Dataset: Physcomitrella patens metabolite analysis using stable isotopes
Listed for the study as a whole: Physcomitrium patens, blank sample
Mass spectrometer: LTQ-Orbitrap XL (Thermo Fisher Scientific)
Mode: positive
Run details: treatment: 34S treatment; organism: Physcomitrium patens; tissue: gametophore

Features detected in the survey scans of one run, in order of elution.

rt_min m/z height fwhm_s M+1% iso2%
18.35 565.196 2.2e5 10 28 109
18.35 739.256 2.2e5 11 - -
18.38 770.270 5.4e5 9 38 91
18.38 371.641 3.3e5 9 32 -
18.38 372.639 2.2e5 7 46 -
18.38 675.261 1.7e5 9 28 -
18.38 300.199 1.3e5 12 37 -
18.38 276.194 1.3e5 9 - -
18.40 738.280 6.7e5 16 43 81
18.40 765.365 3.6e5 6 32 -
18.40 251.096 3.6e5 9 15 -
18.40 362.207 3.2e5 13 21 -
18.40 471.244 3.2e5 7 28 -
18.40 309.191 2.9e5 7 - -
18.40 697.245 1.9e5 11 33 -
18.40 488.270 1.8e5 7 21 -
18.40 344.228 1.4e5 11 - -
18.40 699.334 1.4e5 6 43 -
18.40 296.126 1.3e5 9 - -
18.42 225.148 2.6e5 12 13 -
18.42 248.149 1.7e5 7 - -
18.42 681.250 1.5e5 7 37 -
18.45 420.150 1.8e5 11 28 -
18.47 393.176 4.8e5 11 20 -
18.47 385.113 3.1e5 14 16 -
18.47 821.365 2.5e5 8 32 -
18.47 145.122 2.0e5 11 - -
18.47 387.201 1.7e5 9 - -
18.47 800.319 1.4e5 9 30 -
18.47 448.145 1.3e5 17 - -
18.50 594.229 6.7e5 19 32 5
18.50 337.092 5.9e5 15 17 -
18.50 319.081 4.2e5 15 16 -
18.50 762.246 3.1e5 8 28 6
18.50 428.213 2.8e5 11 23 -
18.50 621.166 2.4e5 8 32 -
18.50 233.081 1.6e5 12 - -
18.50 456.244 1.5e5 9 18 -
18.50 163.133 1.3e5 17 - -
18.50 301.071 1.2e5 15 - -
18.53 387.129 4.6e5 11 17 -
18.53 404.155 3.1e5 10 17 -
18.53 369.118 2.1e5 11 - -
18.53 400.181 2.1e5 10 16 -
18.53 662.198 2.0e5 10 25 67
18.53 726.281 1.4e5 10 40 98
18.53 333.097 1.4e5 10 - -
18.55 425.202 6.2e5 17 20 -
18.55 464.166 3.8e5 10 31 -
18.58 332.134 1.6e5 10 - -
18.58 477.190 1.5e5 16 22 -
18.61 478.182 4.5e5 13 - -
18.61 479.186 2.4e5 11 - -
18.63 206.661 7.2e5 17 15 -
18.63 245.186 3.3e5 10 - -
18.63 371.302 3.2e5 8 - -
18.63 411.747 2.9e5 8 40 -
18.63 206.665 2.8e5 10 17 -
18.63 396.190 2.0e5 10 39 -
18.63 402.140 1.8e5 8 - -
18.63 147.044 1.6e5 12 - -
18.63 394.634 1.4e5 29 - -
18.63 822.486 1.4e5 8 55 -
18.63 363.707 1.2e5 7 - -
18.66 392.710 6.9e5 10 37 -
18.66 165.055 4.7e5 10 - -
18.66 784.413 3.8e5 10 42 11
18.66 224.176 3.2e5 8 13 -
18.66 207.162 3.0e5 7 - -
18.66 327.107 2.9e5 8 11 -
18.66 309.097 2.5e5 8 16 -
18.66 423.143 2.4e5 10 22 98
18.66 126.103 2.3e5 7 - -
18.66 448.284 2.2e5 8 32 31
18.66 532.757 2.0e5 7 - -
18.66 738.408 1.9e5 7 53 -
18.66 578.227 1.9e5 10 29 102
18.69 130.065 5.1e5 7 9 -
18.69 406.708 4.0e5 8 43 -
18.69 410.242 3.3e5 8 52 -
18.69 207.658 2.4e5 10 - -
18.69 411.729 1.8e5 8 30 -
18.69 549.697 1.6e5 8 44 -
18.69 534.212 1.4e5 13 20 98
18.69 812.408 1.4e5 10 56 -
18.69 353.234 1.3e5 8 - -
18.72 772.286 2.7e5 37 46 82
18.72 541.699 2.4e5 7 38 -
18.72 391.721 1.6e5 10 - -
18.72 542.697 1.4e5 7 - -
18.72 409.273 1.3e5 8 - -
18.75 206.654 4.5e5 7 - -
18.75 756.291 4.3e5 7 41 69
18.75 262.119 1.9e5 8 - -
18.75 564.702 1.6e5 7 51 -
18.75 572.201 1.4e5 18 35 -
18.75 574.197 1.3e5 20 31 -
18.75 578.699 1.3e5 7 - -
18.75 386.669 1.3e5 13 42 -
18.77 155.154 6.9e5 5 - -
18.77 492.186 6.9e5 10 54 -
18.77 401.108 6.3e5 13 20 -
18.77 418.134 4.8e5 10 19 -
18.77 191.070 3.0e5 8 - -
18.77 127.039 2.1e5 18 - -
18.77 371.134 1.4e5 8 - -
18.77 625.251 1.3e5 10 - -
18.80 383.097 2.0e5 13 - -
18.80 393.636 1.9e5 28 - -
18.80 310.092 1.9e5 15 - -
18.80 213.647 1.2e5 8 - -
18.83 446.156 3.6e5 10 19 -
18.83 553.214 2.4e5 10 17 -
18.83 393.176 2.3e5 15 - -
18.83 428.213 1.8e5 15 14 -
18.83 294.101 1.7e5 10 - -
18.83 377.641 1.7e5 11 32 -
18.83 296.096 1.4e5 7 - -
18.83 488.203 1.3e5 8 - -
18.88 371.207 1.6e5 8 - -
18.91 770.270 7.8e5 8 33 82
18.91 345.278 5.0e5 8 22 41
18.91 372.297 3.7e5 10 - -
18.91 155.157 2.5e5 10 - -
18.91 155.151 2.5e5 10 - -
18.91 155.158 1.9e5 11 - -
18.91 156.151 1.7e5 8 - -
18.91 191.143 1.7e5 8 - -
18.91 155.148 1.2e5 11 - -
18.94 261.087 3.8e5 13 13 -
18.94 766.366 1.3e5 10 37 -
18.96 594.230 7.3e5 12 33 6
18.96 411.728 4.2e5 8 38 -
18.96 207.156 2.7e5 5 38 -
18.96 574.715 2.1e5 8 51 -
18.96 822.450 1.3e5 6 43 -
18.99 428.176 8.8e5 10 19 -
18.99 411.150 3.8e5 12 21 -
18.99 583.720 3.3e5 8 56 -
19.02 669.277 2.5e5 15 42 -
19.02 555.679 1.3e5 12 53 -
19.05 343.175 3.8e5 9 21 -
19.05 300.199 1.7e5 10 27 -
19.05 147.044 1.5e5 20 - -
19.05 643.713 1.4e5 14 59 -
19.08 259.202 6.4e5 9 15 -
19.08 373.296 4.6e5 9 24 -
19.08 423.143 3.1e5 9 14 95
19.11 548.161 6.3e5 11 24 5
19.11 443.171 4.6e5 9 46 -
19.11 513.124 3.1e5 11 25 -
19.11 444.168 2.9e5 7 45 -
19.14 274.238 3.9e5 9 21 -
19.14 395.097 2.3e5 11 19 -
19.16 726.281 2.8e5 9 39 85
19.16 392.218 2.7e5 10 27 -
19.16 478.182 2.2e5 10 24 -
19.16 496.203 1.7e5 12 24 -
19.16 388.254 1.7e5 9 18 -
19.16 320.124 1.3e5 9 - -
19.19 295.086 5.0e5 8 12 -
19.19 260.258 4.1e5 8 16 -
19.19 451.168 1.6e5 17 48 -
19.19 438.151 1.4e5 10 22 -
19.22 374.145 9.0e5 10 19 -
19.22 556.705 3.6e5 9 70 -
19.22 195.065 1.3e5 10 - -
19.25 403.160 3.0e5 12 18 -
19.25 375.129 2.5e5 15 18 -
19.25 438.197 1.9e5 12 17 -
19.25 302.123 1.7e5 10 14 -
19.25 328.103 1.5e5 12 - -
19.25 387.129 1.3e5 19 18 -
19.28 381.139 3.1e5 10 20 -
19.28 410.166 2.9e5 17 19 -
19.28 363.129 2.1e5 10 15 12
19.28 404.155 2.1e5 17 - -
19.28 398.166 1.9e5 10 15 -
19.28 497.223 1.5e5 10 24 -
19.33 472.208 2.7e5 9 28 -
19.33 217.097 2.5e5 14 - -
19.33 621.256 1.8e5 12 33 -
19.33 685.272 1.8e5 9 44 -
19.33 395.642 1.7e5 14 43 -
19.36 358.197 4.2e5 9 13 -
19.36 394.644 1.7e5 19 - -
19.36 369.118 1.7e5 12 - -
19.39 130.159 4.0e5 12 9 -
19.39 712.301 2.5e5 16 36 75
19.39 245.186 2.2e5 9 - -
19.39 356.654 1.9e5 10 45 -
19.45 411.092 5.1e5 11 21 -
19.45 259.202 2.5e5 9 - -
19.45 429.103 2.2e5 11 16 -
19.45 446.129 1.9e5 11 18 -
19.48 261.087 9.0e5 9 14 -
19.48 620.209 6.7e5 9 31 5
19.51 548.161 2.8e5 13 27 -
19.51 160.133 1.9e5 9 - -
19.51 283.081 1.5e5 13 - -
